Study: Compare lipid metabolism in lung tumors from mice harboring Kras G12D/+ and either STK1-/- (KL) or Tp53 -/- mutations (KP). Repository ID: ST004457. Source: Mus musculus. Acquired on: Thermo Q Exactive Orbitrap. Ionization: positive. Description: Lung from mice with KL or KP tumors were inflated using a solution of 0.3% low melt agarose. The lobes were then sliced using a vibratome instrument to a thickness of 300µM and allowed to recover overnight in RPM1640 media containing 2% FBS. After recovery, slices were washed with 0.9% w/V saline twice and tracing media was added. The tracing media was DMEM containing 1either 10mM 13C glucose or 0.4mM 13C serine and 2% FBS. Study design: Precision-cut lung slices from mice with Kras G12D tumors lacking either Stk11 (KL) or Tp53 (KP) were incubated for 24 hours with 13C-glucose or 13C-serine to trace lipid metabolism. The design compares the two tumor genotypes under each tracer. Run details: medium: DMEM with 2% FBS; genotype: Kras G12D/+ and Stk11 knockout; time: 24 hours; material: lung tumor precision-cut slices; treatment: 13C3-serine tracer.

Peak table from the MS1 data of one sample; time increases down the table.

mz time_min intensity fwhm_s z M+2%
505.425 13.70 9.3e5 6 - -
695.572 13.70 8.7e5 6 - -
519.441 13.70 8.2e5 11 - -
754.536 13.70 8.0e5 19 - -
854.659 13.70 6.1e5 6 - -
916.679 13.71 5.9e6 8 1 23
622.613 13.71 4.3e6 7 - -
623.616 13.71 2.9e6 5 - -
1276.044 13.71 2.4e6 4 1 36
660.558 13.71 1.8e6 8 - -
771.617 13.71 9.0e5 9 - -
1004.864 13.71 7.3e5 21 - -
780.553 13.71 7.1e5 5 - -
784.581 13.71 6.5e5 27 - -
520.509 13.71 6.3e5 5 - -
590.586 13.72 1.4e6 4 - -
962.757 13.72 1.3e6 5 1 -
658.576 13.72 1.3e6 7 - -
517.425 13.72 6.6e5 10 - -
866.664 13.73 6.7e6 8 1 -
1052.789 13.73 1.8e6 6 1 -
1505.258 13.73 1.2e6 8 - -
545.456 13.73 7.8e5 14 - -
940.739 13.73 6.2e5 10 - -
668.561 13.74 6.6e6 7 1 -
656.560 13.74 1.9e6 7 1 -
726.587 13.74 1.8e6 9 1 -
738.588 13.74 1.6e6 11 - -
608.598 13.74 9.7e5 7 - -
609.601 13.74 6.9e5 4 - -
722.512 13.74 6.4e5 4 - -
850.632 13.75 5.2e6 6 1 18
876.683 13.75 1.7e6 5 - -
758.614 13.75 1.3e6 8 - -
770.614 13.75 1.2e6 8 - -
849.681 13.75 9.9e5 6 - -
757.555 13.75 8.4e5 16 - -
654.595 13.75 7.7e5 6 - -
745.633 13.75 7.4e5 14 - -
745.596 13.75 6.3e5 17 - -
696.576 13.75 1.6e6 8 - -
773.669 13.75 1.1e6 3 - -
1504.254 13.75 7.4e5 9 - -
712.608 13.75 6.8e5 6 - -
864.766 13.76 6.5e5 25 - -
809.625 13.77 2.1e6 13 1 -
784.667 13.77 6.5e5 16 - -
877.689 13.77 6.1e5 6 - -
960.897 13.77 5.8e5 4 - -
826.633 13.78 3.3e6 6 1 -
1028.789 13.78 3.2e6 7 1 27
599.503 13.78 3.0e6 8 1 -
736.608 13.78 1.3e6 13 - -
967.716 13.78 9.7e5 14 - -
993.756 13.78 9.6e5 8 - -
977.769 13.78 8.2e5 6 - -
743.686 13.78 8.2e5 11 - -
856.747 13.78 8.1e5 13 - -
888.837 13.79 2.2e6 37 - -
914.662 13.79 6.9e5 7 - -
830.709 13.79 6.7e5 14 - -
808.621 13.80 3.7e6 13 - -
772.274 13.80 2.4e6 6 1 52
617.606 13.80 1.8e6 5 1 -
683.501 13.80 1.5e6 6 1 -
962.854 13.80 1.5e6 23 1 -
772.666 13.80 1.4e6 15 - -
521.493 13.80 9.0e5 7 - -
978.774 13.80 8.7e5 5 - -
1033.744 13.80 7.1e5 8 - -
672.629 13.81 1.9e6 8 - -
654.617 13.81 1.3e6 8 1 -
903.784 13.81 1.1e6 12 - -
1078.805 13.81 7.9e5 8 - -
674.571 13.81 7.7e5 10 - -
916.725 13.81 6.3e5 5 - -
768.589 13.81 5.9e5 14 - -
712.587 13.81 2.5e6 6 1 -
976.765 13.81 9.5e5 6 - -
951.741 13.82 4.1e6 15 1 -
894.704 13.82 3.1e6 13 - -
676.551 13.82 1.7e6 7 1 -
729.637 13.82 1.4e6 15 - -
835.792 13.82 1.2e6 18 - -
740.640 13.82 9.6e5 15 - -
915.795 13.82 8.9e5 12 - -
641.491 13.83 2.3e6 5 1 -
942.739 13.83 1.4e6 7 - -
673.632 13.83 1.1e6 6 - -
1480.254 13.83 6.4e5 2 - -
928.775 13.83 6.3e5 11 1 -
630.618 13.84 3.6e6 6 1 -
902.780 13.84 1.5e6 14 - -
880.735 13.84 1.2e6 13 - -
774.637 13.84 8.5e5 10 - -
886.822 13.84 7.2e5 20 - -
600.556 13.85 2.9e6 5 - -
738.603 13.85 1.2e6 12 - -
953.748 13.85 1.1e6 16 - -
754.655 13.85 8.0e5 8 - -
